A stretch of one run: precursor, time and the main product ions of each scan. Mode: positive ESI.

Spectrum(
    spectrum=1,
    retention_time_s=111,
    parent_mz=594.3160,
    mz_array=[215.1388, 385.2436, 272.1603, 155.0813, 70.0651, 386.2471, 216.1426, 127.0863, 169.1341, 86.0964, 273.1643, 594.3207, 210.0794, 255.1425, 171.1118, 183.1488, 387.2503, 226.1548],
    intensity_array=[10000, 9302, 2705, 2153, 1967, 1934, 1072, 976, 497, 476, 450, 445, 436, 325, 262, 222, 215, 207]
)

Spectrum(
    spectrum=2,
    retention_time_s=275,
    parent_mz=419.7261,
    mz_array=[230.1135, 70.0653, 155.0814, 217.1333, 365.2188, 183.1494, 231.1158, 213.0865, 245.1282, 337.2236, 127.0863, 252.1335, 133.0605, 120.0816, 240.1703, 86.0965, 399.2042, 218.1366, 71.0686, 366.2220],
    intensity_array=[10000, 5493, 2798, 1780, 1337, 1281, 1137, 970, 855, 684, 515, 431, 393, 393, 360, 355, 329, 291, 253, 205]
)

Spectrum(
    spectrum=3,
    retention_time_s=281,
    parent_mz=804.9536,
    mz_array=[229.1548, 530.2970, 531.3000, 155.0816, 527.2834, 230.1576, 302.1501, 376.2234, 532.3041, 127.0867, 308.1972, 70.0653, 638.3506, 399.2015, 120.0809, 409.2442, 528.2910, 274.1564, 228.1342, 215.1391, 200.1388],
    intensity_array=[10000, 8608, 2482, 1451, 1183, 1132, 894, 686, 578, 511, 468, 467, 404, 311, 278, 276, 250, 247, 234, 231, 205]
)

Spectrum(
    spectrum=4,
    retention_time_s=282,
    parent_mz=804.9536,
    mz_array=[229.1546, 530.2971, 531.3008, 155.0815, 230.1580, 302.1496, 376.2233, 527.2830, 532.3036, 308.1962, 127.0862, 638.3510, 70.0649, 274.1539, 399.2035, 228.1342, 284.1381, 528.2853],
    intensity_array=[10000, 8394, 2502, 1423, 1215, 905, 721, 661, 485, 426, 399, 364, 362, 285, 251, 221, 213, 209]
)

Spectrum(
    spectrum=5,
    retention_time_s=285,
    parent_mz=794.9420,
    mz_array=[229.1546, 530.2971, 531.3010, 230.1580, 155.0818, 302.1500, 376.2239, 532.3033, 70.0652, 127.0867, 245.1293, 120.0810, 399.2018, 274.1553],
    intensity_array=[10000, 6709, 2009, 1272, 1145, 904, 725, 384, 311, 301, 284, 275, 275, 246]
)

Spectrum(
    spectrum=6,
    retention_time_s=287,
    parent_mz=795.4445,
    mz_array=[229.1545, 530.2971, 531.3004, 155.0813, 230.1579, 302.1498, 376.2228, 127.0868, 532.3038, 399.2018, 274.1553, 70.0652, 120.0810, 245.1284],
    intensity_array=[10000, 6606, 2104, 1257, 1246, 994, 681, 397, 374, 273, 259, 258, 249, 207]
)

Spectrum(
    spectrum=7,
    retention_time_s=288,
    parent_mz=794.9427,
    mz_array=[229.1547, 530.2975, 531.3004, 155.0813, 230.1577, 302.1499, 376.2236, 532.3037, 127.0866, 399.2025, 274.1549, 70.0653, 120.0809],
    intensity_array=[10000, 7124, 2178, 1343, 1248, 1027, 696, 419, 385, 303, 275, 258, 251]
)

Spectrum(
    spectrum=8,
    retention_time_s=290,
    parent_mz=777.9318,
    mz_array=[229.1548, 530.2976, 531.3004, 230.1583, 155.0817, 302.1506, 376.2235, 127.0868, 532.3034, 70.0658, 120.0809, 399.2029, 274.1552, 303.1531],
    intensity_array=[10000, 6064, 1790, 1400, 1199, 809, 636, 423, 332, 300, 277, 274, 222, 207]
)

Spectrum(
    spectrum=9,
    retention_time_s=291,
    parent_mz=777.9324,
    mz_array=[229.1550, 530.2969, 531.2993, 155.0815, 230.1575, 302.1502, 376.2222, 127.0868, 120.0810, 274.1549, 532.3019, 70.0654, 399.2029, 245.1279],
    intensity_array=[10000, 5581, 1981, 1625, 1160, 797, 519, 369, 349, 347, 328, 318, 278, 212]
)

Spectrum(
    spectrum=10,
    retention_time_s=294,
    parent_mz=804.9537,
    mz_array=[530.2973, 229.1548, 531.3005, 155.0816, 230.1579, 302.1498, 376.2233, 308.1973, 532.3033, 638.3519, 127.0868, 70.0655, 399.2030, 409.2451, 274.1551, 120.0806, 228.1344, 215.1395, 284.1392],
    intensity_array=[10000, 9727, 3010, 1532, 1229, 991, 815, 544, 532, 508, 380, 346, 340, 320, 296, 289, 256, 223, 213]
)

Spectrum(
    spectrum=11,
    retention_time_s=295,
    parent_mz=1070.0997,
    mz_array=[530.2972, 229.1548, 1059.5854, 531.3008, 1060.5878, 302.1498, 230.1574, 376.2237, 852.4810, 1061.5918, 532.3032, 155.0822, 399.2031, 853.4827, 865.4760, 308.1964],
    intensity_array=[10000, 7451, 3289, 3118, 2029, 933, 899, 820, 667, 667, 582, 323, 294, 281, 253, 203]
)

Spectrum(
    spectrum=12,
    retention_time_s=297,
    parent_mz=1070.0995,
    mz_array=[530.2972, 229.1547, 1059.5857, 531.3005, 1060.5901, 230.1579, 302.1494, 376.2235, 852.4828, 1061.5905, 532.3019, 853.4830, 399.2029, 865.4788, 155.0811, 303.1537, 1062.5966, 377.2280],
    intensity_array=[10000, 7241, 3445, 3054, 2139, 938, 862, 856, 803, 796, 586, 367, 345, 343, 310, 203, 202, 201]
)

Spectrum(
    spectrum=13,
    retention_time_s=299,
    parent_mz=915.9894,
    mz_array=[751.3654, 229.1549, 530.2981, 752.3694, 489.2354, 263.1392, 852.4813, 531.3007, 753.3707, 261.1228, 326.1718, 490.2379, 853.4853, 230.1579, 392.1829, 360.1917, 302.1507, 155.0814, 233.1298, 865.4788, 166.0860, 638.3500, 376.2229, 461.2394, 409.2460, 308.1974, 264.1419, 70.0649],
    intensity_array=[10000, 5415, 5103, 4548, 2820, 2039, 1471, 1271, 1226, 927, 911, 770, 650, 632, 570, 534, 534, 523, 491, 482, 414, 406, 398, 378, 358, 314, 285, 257]
)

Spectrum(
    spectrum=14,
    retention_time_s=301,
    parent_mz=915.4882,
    mz_array=[751.3650, 752.3676, 229.1550, 530.2979, 489.2342, 852.4810, 263.1396, 753.3688, 326.1725, 490.2374, 531.2997, 853.4875, 261.1231, 360.1924, 155.0815, 233.1293, 865.4775, 308.1961, 230.1574, 913.4938, 376.2238, 638.3533, 392.1828, 166.0879, 302.1511, 912.4847, 70.0659, 264.1426],
    intensity_array=[10000, 4429, 3420, 3369, 2377, 1760, 1709, 897, 813, 782, 751, 706, 648, 504, 497, 496, 493, 481, 471, 411, 410, 401, 401, 358, 349, 328, 303, 257]
)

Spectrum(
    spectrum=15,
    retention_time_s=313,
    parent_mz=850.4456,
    mz_array=[850.4452, 257.1285, 201.1388, 229.1338, 230.1136, 411.2032, 349.2233, 132.0807, 258.1317, 593.3457, 183.1495, 377.2187, 412.2070, 202.1422, 621.3387, 264.1343, 231.1170, 848.4371, 337.2232, 440.2509, 70.0654, 847.4340, 524.2861, 496.2924, 354.1814, 167.0818, 508.2575, 594.3475],
    intensity_array=[10000, 8789, 4575, 3872, 3809, 2952, 1581, 1412, 1333, 870, 808, 714, 623, 617, 582, 582, 459, 414, 413, 404, 398, 395, 357, 352, 326, 313, 312, 289]
)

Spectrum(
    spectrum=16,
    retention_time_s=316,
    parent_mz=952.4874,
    mz_array=[902.4619, 440.2511, 903.4656, 229.1551, 441.2540, 212.1037, 904.4675, 594.3264, 350.1350, 365.2194, 463.2192, 435.2272, 674.3165, 595.3289, 230.1571, 230.1135, 772.4030, 337.2249, 905.4697, 423.2247, 442.2548, 926.4982, 560.2735, 343.1984, 773.4059, 464.2262, 326.2095, 675.3207],
    intensity_array=[10000, 9453, 5225, 3667, 2183, 2134, 1625, 1545, 848, 820, 797, 622, 517, 485, 433, 404, 380, 377, 346, 338, 315, 310, 296, 245, 243, 232, 231, 221]
)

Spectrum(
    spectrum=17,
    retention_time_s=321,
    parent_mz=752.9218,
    mz_array=[215.1395, 360.1933, 752.9213, 653.3633, 340.1634, 654.3673, 226.1181, 296.1975, 751.3671, 453.2459, 70.0658, 263.1404, 216.1432, 197.1290, 316.1871, 229.1569, 169.1335, 638.3516, 425.2515, 230.1148, 326.2106, 211.1462, 361.1990, 566.3313, 302.1720, 395.2659, 245.1290, 261.1244],
    intensity_array=[10000, 5293, 5225, 5215, 2756, 1823, 1724, 1698, 1584, 1470, 1411, 1299, 1227, 1157, 1061, 991, 974, 876, 851, 775, 681, 675, 644, 569, 488, 463, 448, 447]
)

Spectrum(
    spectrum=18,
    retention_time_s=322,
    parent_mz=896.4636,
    mz_array=[790.4127, 791.4166, 383.2295, 229.1549, 792.4194, 594.3246, 893.4682, 384.2334, 365.2188, 893.5335, 261.1243, 286.1764, 894.5344, 530.2972, 595.3297, 337.2229, 233.1284, 772.4050, 230.1136, 894.4727, 408.1920, 120.0810, 326.2082, 440.2509, 562.2665, 793.4251, 485.2806, 505.2446],
    intensity_array=[10000, 4937, 4561, 1526, 1263, 1242, 1176, 1068, 963, 842, 690, 556, 509, 492, 482, 459, 442, 438, 430, 427, 415, 277, 276, 264, 260, 256, 237, 228]
)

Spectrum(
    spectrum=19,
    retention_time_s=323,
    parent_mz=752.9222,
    mz_array=[215.1391, 360.1920, 653.3614, 752.9211, 340.1626, 296.1968, 654.3652, 453.2457, 226.1196, 70.0656, 751.3660, 263.1396, 316.1875, 197.1290, 229.1545, 638.3487, 216.1418, 361.1953, 230.1130, 395.2661, 173.1277, 169.1333, 308.1969, 425.2521, 545.2935, 409.2442, 454.2468, 341.1669],
    intensity_array=[10000, 6802, 6138, 5820, 2710, 2196, 2042, 1783, 1754, 1642, 1504, 1366, 1327, 1246, 931, 901, 861, 795, 791, 750, 672, 642, 626, 623, 559, 548, 514, 439]
)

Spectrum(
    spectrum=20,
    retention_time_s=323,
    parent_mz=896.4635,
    mz_array=[790.4131, 791.4163, 383.2291, 229.1546, 594.3254, 792.4188, 365.2183, 384.2314, 530.2974, 261.1239, 893.4658, 337.2234, 286.1756, 893.5325, 233.1280, 408.1920, 230.1133, 595.3286, 772.4030, 894.5307, 505.2459, 562.2643, 326.2070, 120.0810, 793.4207, 894.4685, 366.2210, 245.1289],
    intensity_array=[10000, 4773, 4541, 1519, 1318, 1294, 974, 969, 711, 703, 648, 617, 604, 534, 508, 471, 466, 449, 370, 345, 334, 307, 304, 272, 257, 226, 222, 216]
)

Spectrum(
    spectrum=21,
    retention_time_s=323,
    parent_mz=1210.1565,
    mz_array=[1001.5078, 1002.5107, 1003.5147, 1004.5176, 594.3253],
    intensity_array=[10000, 5991, 2037, 519, 414]
)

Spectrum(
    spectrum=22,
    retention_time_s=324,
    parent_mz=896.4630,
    mz_array=[790.4138, 791.4169, 383.2295, 229.1543, 792.4201, 594.3254, 384.2331, 365.2194, 261.1238, 286.1765, 337.2245, 530.2990, 772.4056, 233.1288, 408.1918, 230.1147, 595.3267, 562.2689, 893.4651, 793.4215, 893.5341, 245.1293, 120.0809, 894.5312, 505.2444],
    intensity_array=[10000, 4851, 4517, 1372, 1288, 1205, 982, 819, 659, 605, 550, 539, 436, 426, 402, 380, 324, 281, 259, 257, 236, 236, 216, 216, 202]
)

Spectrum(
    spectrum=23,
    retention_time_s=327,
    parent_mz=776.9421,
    mz_array=[552.3766, 229.1553, 553.3802, 211.1449, 324.2297, 183.1496, 365.2198, 230.1584, 594.3260, 230.1143, 337.2243, 342.2399, 554.3820, 70.0651, 86.0966, 439.2921, 261.1235, 212.1478, 233.1290, 595.3303, 325.2314, 772.4025, 366.2231, 245.1282],
    intensity_array=[10000, 7363, 3025, 2927, 1481, 1124, 1052, 933, 924, 767, 765, 670, 533, 491, 478, 384, 294, 289, 284, 267, 265, 263, 252, 200]
)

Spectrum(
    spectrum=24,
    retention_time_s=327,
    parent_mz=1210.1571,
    mz_array=[1001.5096, 1002.5126, 1003.5161, 790.4178, 552.3760, 1004.5146, 594.3248, 852.4822, 553.3761],
    intensity_array=[10000, 6299, 1943, 506, 434, 396, 278, 276, 252]
)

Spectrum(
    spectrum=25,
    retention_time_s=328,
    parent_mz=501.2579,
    mz_array=[230.1140, 70.0654, 155.0819, 231.1171, 213.0875, 183.1497, 133.0612, 233.1290, 136.0761, 261.1242, 120.0813, 501.2590, 337.2246, 217.1346, 245.1291, 252.1356],
    intensity_array=[10000, 3013, 1122, 1118, 930, 735, 511, 506, 496, 482, 457, 450, 436, 391, 341, 304]
)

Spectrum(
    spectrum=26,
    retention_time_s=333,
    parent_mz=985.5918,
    mz_array=[552.3765, 553.3793, 229.1550, 324.2288, 554.3822, 211.1444, 342.2395, 852.4833, 230.1584, 360.1926],
    intensity_array=[10000, 3533, 2079, 792, 637, 597, 311, 290, 278, 213]
)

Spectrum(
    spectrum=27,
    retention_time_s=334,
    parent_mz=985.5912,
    mz_array=[552.3763, 553.3796, 229.1548, 324.2289, 554.3828, 211.1445, 342.2390, 852.4822, 230.1588],
    intensity_array=[10000, 3408, 1908, 699, 616, 526, 331, 317, 249]
)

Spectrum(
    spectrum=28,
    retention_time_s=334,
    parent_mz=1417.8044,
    mz_array=[1417.8058, 552.3770, 852.4830, 790.4102, 553.3810, 853.4855, 566.3284, 791.4188, 1203.6720],
    intensity_array=[10000, 265, 199, 112, 100, 76, 56, 52, 51]
)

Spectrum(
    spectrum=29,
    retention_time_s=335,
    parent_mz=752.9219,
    mz_array=[360.1928, 215.1396, 296.1983, 653.3621, 752.9216, 263.1402, 197.1289, 340.1625, 361.1956, 395.2662, 226.1187, 654.3657, 70.0653, 453.2467, 169.1337, 316.1869, 216.1438, 367.2719, 229.1554, 638.3510, 230.1134, 552.3746, 297.1990, 393.2509, 751.3629, 492.3199, 341.1645, 425.2522],
    intensity_array=[10000, 5088, 3909, 3103, 2571, 2102, 1982, 1581, 1301, 1136, 951, 908, 895, 851, 803, 695, 685, 529, 496, 432, 390, 347, 346, 337, 326, 320, 318, 301]
)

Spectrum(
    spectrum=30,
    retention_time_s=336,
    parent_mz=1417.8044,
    mz_array=[1417.8055, 552.3761, 852.4830, 790.4165, 553.3809, 853.4847, 791.4133],
    intensity_array=[10000, 361, 189, 127, 89, 78, 64]
)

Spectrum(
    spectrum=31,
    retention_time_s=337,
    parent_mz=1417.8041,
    mz_array=[1417.8054, 552.3788, 852.4823, 790.4132, 553.3810, 791.4156, 853.4863],
    intensity_array=[10000, 363, 192, 159, 131, 106, 99]
)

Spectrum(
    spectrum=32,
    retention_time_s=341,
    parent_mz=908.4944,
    mz_array=[790.4140, 791.4170, 383.2299, 229.1554, 552.3779, 792.4221, 682.3935, 384.2336, 553.3793, 683.3948, 530.2960, 261.1253, 286.1768, 344.1826, 197.1292, 554.3350, 408.1927, 583.3254, 245.1292, 70.0652, 211.1447, 233.1294, 793.4213, 472.2413, 230.1595],
    intensity_array=[10000, 3967, 3284, 1957, 1953, 1146, 1046, 634, 593, 484, 477, 447, 394, 388, 350, 349, 343, 294, 287, 282, 282, 275, 240, 232, 210]
)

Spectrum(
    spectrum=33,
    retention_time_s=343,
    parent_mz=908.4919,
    mz_array=[790.4128, 791.4162, 383.2293, 229.1554, 552.3756, 792.4202, 682.3932, 384.2329, 553.3790, 530.2980, 261.1241, 683.3936, 344.1837, 286.1770, 233.1301, 197.1275, 583.3241, 472.2416, 245.1279, 169.1328, 408.1939, 455.2666, 554.3346, 324.2269, 120.0816, 211.1437, 793.4132],
    intensity_array=[10000, 5205, 4119, 1992, 1420, 1313, 1254, 835, 574, 563, 558, 431, 427, 417, 350, 328, 304, 296, 290, 288, 287, 273, 271, 270, 254, 247, 233]
)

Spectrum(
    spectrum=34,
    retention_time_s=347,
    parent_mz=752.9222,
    mz_array=[215.1393, 653.3621, 752.9219, 340.1620, 360.1923, 453.2465, 654.3652, 226.1193, 316.1871, 70.0654, 216.1427, 296.1971, 638.3529, 425.2524, 230.1137, 545.2938, 341.1656, 537.3032, 409.2443, 263.1397, 454.2484, 655.3676, 197.1295, 173.1286, 540.2805, 426.2403, 635.3531, 308.1966],
    intensity_array=[10000, 7173, 4829, 3379, 3032, 2397, 2361, 1689, 1562, 1273, 1142, 988, 972, 870, 643, 623, 602, 558, 536, 528, 517, 517, 506, 499, 470, 464, 459, 448]
)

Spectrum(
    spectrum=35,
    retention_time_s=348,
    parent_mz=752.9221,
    mz_array=[215.1393, 653.3621, 752.9220, 340.1624, 654.3645, 453.2469, 360.1921, 226.1190, 316.1874, 216.1426, 70.0653, 638.3511, 425.2522, 296.1977, 545.2943, 230.1135, 454.2503, 537.3036, 357.1887, 173.1288, 635.3511, 409.2445, 341.1653, 540.2778, 426.2438, 655.3681, 308.1975, 197.1292],
    intensity_array=[10000, 7271, 4944, 3335, 2413, 2356, 2314, 1787, 1462, 1259, 1125, 1068, 905, 744, 655, 639, 590, 590, 562, 535, 530, 529, 522, 518, 474, 450, 444, 390]
)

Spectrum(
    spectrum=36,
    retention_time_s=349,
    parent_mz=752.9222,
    mz_array=[215.1387, 653.3607, 752.9205, 340.1612, 654.3631, 453.2454, 360.1916, 226.1186, 316.1867, 216.1419, 70.0652, 638.3510, 425.2504, 296.1963, 545.2913, 540.2774, 230.1130, 341.1638, 409.2423, 655.3670, 308.1964, 537.3025, 173.1282, 331.1605, 426.2390, 635.3521, 454.2487, 357.1869],
    intensity_array=[10000, 6621, 4741, 3269, 2280, 2007, 1926, 1625, 1272, 1095, 1014, 988, 909, 701, 563, 555, 520, 520, 520, 513, 503, 476, 471, 450, 440, 437, 436, 419]
)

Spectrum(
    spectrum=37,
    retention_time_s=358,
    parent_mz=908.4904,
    mz_array=[790.4133, 791.4154, 383.2293, 229.1551, 792.4189, 682.3947, 213.1244, 384.2327, 286.1768, 344.1824, 530.2994, 683.3950, 261.1262, 245.1273, 197.1293, 554.3332, 169.1344, 70.0651, 233.1271, 472.2431],
    intensity_array=[10000, 4939, 4487, 1611, 1268, 1248, 846, 746, 651, 648, 542, 519, 508, 477, 444, 438, 381, 356, 324, 299]
)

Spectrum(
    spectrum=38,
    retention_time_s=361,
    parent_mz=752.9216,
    mz_array=[215.1390, 752.9214, 653.3613, 360.1919, 340.1616, 654.3607, 296.1969, 70.0652, 453.2471, 226.1187, 316.1865, 216.1424, 638.3500, 263.1402, 197.1283, 230.1136, 361.1955, 751.3693, 425.2515, 409.2452, 655.3605, 341.1601, 426.2375, 540.2776, 308.1977, 173.1288, 169.1331, 620.3380],
    intensity_array=[10000, 5015, 4893, 3623, 2186, 2086, 1718, 1364, 1346, 1252, 1237, 1192, 914, 773, 771, 693, 665, 626, 555, 532, 522, 520, 467, 461, 426, 419, 409, 395]
)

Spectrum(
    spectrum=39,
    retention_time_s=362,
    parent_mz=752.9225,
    mz_array=[215.1395, 752.9204, 653.3616, 360.1926, 654.3613, 340.1626, 226.1187, 296.1973, 216.1435, 453.2464, 70.0653, 316.1864, 638.3509, 197.1290, 230.1143, 751.3644, 263.1389, 244.1308, 454.2435, 308.1996, 361.1945, 409.2441, 545.2936, 173.1294, 357.1890, 425.2538, 655.3646, 229.1550],
    intensity_array=[10000, 4480, 4250, 3840, 2067, 1801, 1411, 1307, 1234, 1215, 1157, 1123, 812, 699, 683, 635, 603, 579, 526, 512, 476, 473, 451, 429, 423, 411, 404, 400]
)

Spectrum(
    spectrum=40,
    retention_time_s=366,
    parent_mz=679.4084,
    mz_array=[213.1236, 214.1271, 70.0653, 679.4080, 116.0708, 72.0809, 211.1450, 312.1927, 183.1503, 229.1554],
    intensity_array=[10000, 1133, 750, 560, 468, 300, 281, 236, 209, 205]
)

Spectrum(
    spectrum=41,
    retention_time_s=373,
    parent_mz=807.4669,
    mz_array=[215.1393, 807.4655, 762.4505, 316.1863, 216.1427, 245.1152, 70.0658, 326.1725, 491.2525, 244.1297, 230.1152, 227.1035, 763.4520, 211.1444, 700.3994, 798.4633, 229.1542, 430.2580, 453.2481, 340.1641, 798.9580, 199.1078, 310.2144, 391.2309, 700.9011, 638.3492, 169.0993, 308.1967],
    intensity_array=[10000, 6348, 1284, 1183, 1143, 1138, 1100, 955, 840, 733, 688, 676, 613, 545, 510, 468, 467, 426, 417, 406, 398, 383, 383, 381, 358, 345, 338, 331]
)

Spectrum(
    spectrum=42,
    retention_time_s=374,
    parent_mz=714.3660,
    mz_array=[244.1296, 714.3649, 245.1320, 147.0772, 229.1549, 70.0652, 227.1035, 277.1681, 211.1456, 337.2256, 365.2213, 712.4150, 183.1491, 86.0969, 116.0717, 130.0500, 656.3277, 233.1290],
    intensity_array=[10000, 2798, 1420, 1383, 1241, 1198, 680, 539, 494, 403, 402, 385, 339, 311, 304, 252, 235, 210]
)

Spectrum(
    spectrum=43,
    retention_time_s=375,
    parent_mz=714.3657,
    mz_array=[244.1297, 714.3636, 245.1322, 147.0769, 229.1550, 70.0656, 277.1660, 227.1039, 337.2250, 712.4186, 183.1494, 86.0970, 365.2192, 656.3299, 164.0818, 116.0706, 211.1441, 357.2148, 249.1707, 233.1289, 226.1191, 130.0495, 217.1329, 246.1352, 326.2059],
    intensity_array=[10000, 3184, 1488, 1461, 1176, 1113, 936, 577, 521, 503, 454, 445, 417, 350, 346, 319, 316, 265, 248, 234, 228, 222, 213, 208, 204]
)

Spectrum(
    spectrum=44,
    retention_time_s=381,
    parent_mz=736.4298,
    mz_array=[213.1233, 214.1267, 217.1189, 736.4273, 70.0651, 229.1555, 116.0703, 734.3914, 200.1405, 312.1935, 215.1366, 244.1306, 197.1285, 72.0813, 734.8943],
    intensity_array=[10000, 1133, 1102, 758, 648, 612, 470, 387, 373, 366, 315, 300, 296, 232, 207]
)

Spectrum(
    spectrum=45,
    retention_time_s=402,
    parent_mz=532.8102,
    mz_array=[229.1547, 70.0653, 230.1571, 532.8098, 226.1185, 283.1422, 211.1437, 155.0815, 183.1486, 531.3005, 310.2116, 467.2645, 244.1301, 215.1392, 86.0965, 120.0805, 115.0861, 116.0710, 198.1254, 127.0862, 467.7624, 147.0774, 169.1348, 71.0672, 197.1290],
    intensity_array=[10000, 4753, 1509, 1428, 1115, 891, 790, 753, 693, 674, 610, 535, 518, 461, 416, 400, 393, 373, 343, 335, 328, 303, 263, 241, 237]
)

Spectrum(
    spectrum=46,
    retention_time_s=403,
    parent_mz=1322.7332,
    mz_array=[1322.7332, 827.4293, 496.3134, 828.4330, 583.3248, 397.2446, 497.3160, 1078.6299, 455.2650, 829.4374, 593.3635, 584.3292, 1079.6305, 950.5695, 926.4993, 468.3176, 478.3016, 298.1766, 342.1816, 398.2480, 395.2656, 951.5710, 296.1971, 594.3688, 927.4998, 1080.6367, 682.3899, 369.2491],
    intensity_array=[10000, 2598, 1572, 1079, 766, 632, 461, 414, 303, 274, 253, 231, 222, 221, 190, 161, 155, 132, 126, 124, 115, 105, 97, 96, 95, 87, 87, 76]
)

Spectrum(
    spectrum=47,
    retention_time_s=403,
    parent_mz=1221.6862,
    mz_array=[1221.6855, 827.4283, 828.4325, 583.3244, 296.1971, 395.2651, 977.5808, 492.3182, 978.5815, 455.2655, 849.5208, 584.3271, 829.4363, 197.1293, 926.4979, 342.1808, 367.2710, 850.5244, 682.3911, 493.3204, 396.2673, 736.4377, 456.2680, 927.5074, 169.1335, 979.5828, 297.2006, 393.2491],
    intensity_array=[10000, 3252, 1359, 1080, 814, 806, 806, 565, 432, 424, 356, 312, 303, 286, 251, 246, 226, 180, 156, 156, 152, 152, 131, 119, 115, 115, 108, 103]
)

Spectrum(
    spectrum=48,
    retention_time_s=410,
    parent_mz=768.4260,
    mz_array=[244.1294, 768.4327, 147.0768, 245.1293, 215.1382, 263.1405, 70.0653, 229.1551, 212.1033, 211.1447, 360.1934, 301.2475, 227.1027, 230.1149, 217.1348, 325.1879, 226.1188, 310.2130, 463.2169, 350.1329, 684.3373, 422.2390, 86.0967, 553.3326, 183.1498, 120.0806, 521.3104, 116.0705],
    intensity_array=[10000, 5137, 1521, 1504, 1497, 1396, 1120, 1072, 834, 791, 666, 585, 556, 554, 547, 517, 471, 470, 460, 453, 411, 410, 405, 401, 396, 371, 354, 295]
)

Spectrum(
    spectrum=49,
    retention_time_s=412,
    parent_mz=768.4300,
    mz_array=[244.1295, 768.4324, 245.1311, 147.0768, 70.0651, 263.1391, 215.1394, 212.1026, 226.1197, 229.1546, 211.1444, 183.1497, 350.1342, 227.1034, 360.1926, 422.2425, 340.1610, 440.2498, 116.0704, 120.0809, 553.3340, 463.2191, 217.1335, 309.1552, 310.2139, 86.0963, 230.1141, 246.1336],
    intensity_array=[10000, 5117, 1614, 1447, 1248, 1203, 778, 775, 730, 674, 611, 573, 546, 529, 489, 471, 458, 447, 435, 429, 426, 405, 403, 357, 336, 313, 295, 266]
)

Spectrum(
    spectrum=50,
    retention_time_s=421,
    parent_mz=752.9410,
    mz_array=[360.1917, 263.1384, 361.1940, 752.9423, 70.0654, 750.3815, 229.1555, 233.1300, 215.1385, 234.1327, 326.2082, 751.3809, 183.1492, 230.1126, 264.1423, 261.1247, 72.0808, 262.1269, 459.2582, 211.1446, 86.0968, 377.1926, 635.3206, 235.1373, 376.1871, 195.1130, 255.1127, 362.1956],
    intensity_array=[10000, 2886, 2109, 1805, 1542, 1403, 1340, 1251, 960, 941, 830, 617, 601, 585, 549, 530, 467, 453, 444, 440, 439, 432, 388, 385, 365, 344, 343, 316]
)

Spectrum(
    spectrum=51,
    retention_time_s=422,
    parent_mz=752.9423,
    mz_array=[360.1921, 263.1396, 752.9398, 361.1965, 70.0655, 229.1563, 215.1399, 264.1432, 459.2626, 326.2090, 211.1446, 750.4302, 750.3830, 230.1134, 233.1292, 183.1487, 86.0965, 362.1987, 72.0808, 197.1289, 234.1323, 126.0555, 195.1133, 261.1231, 169.1349, 255.1125],
    intensity_array=[10000, 2866, 2031, 1870, 707, 624, 433, 432, 432, 391, 373, 367, 309, 301, 299, 297, 295, 286, 275, 273, 251, 244, 243, 237, 236, 220]
)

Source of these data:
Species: Burkholderia
Acquired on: impact
Run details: medium: LB; treatment: untreated control
Study: Burkholderia trimethoprim LB
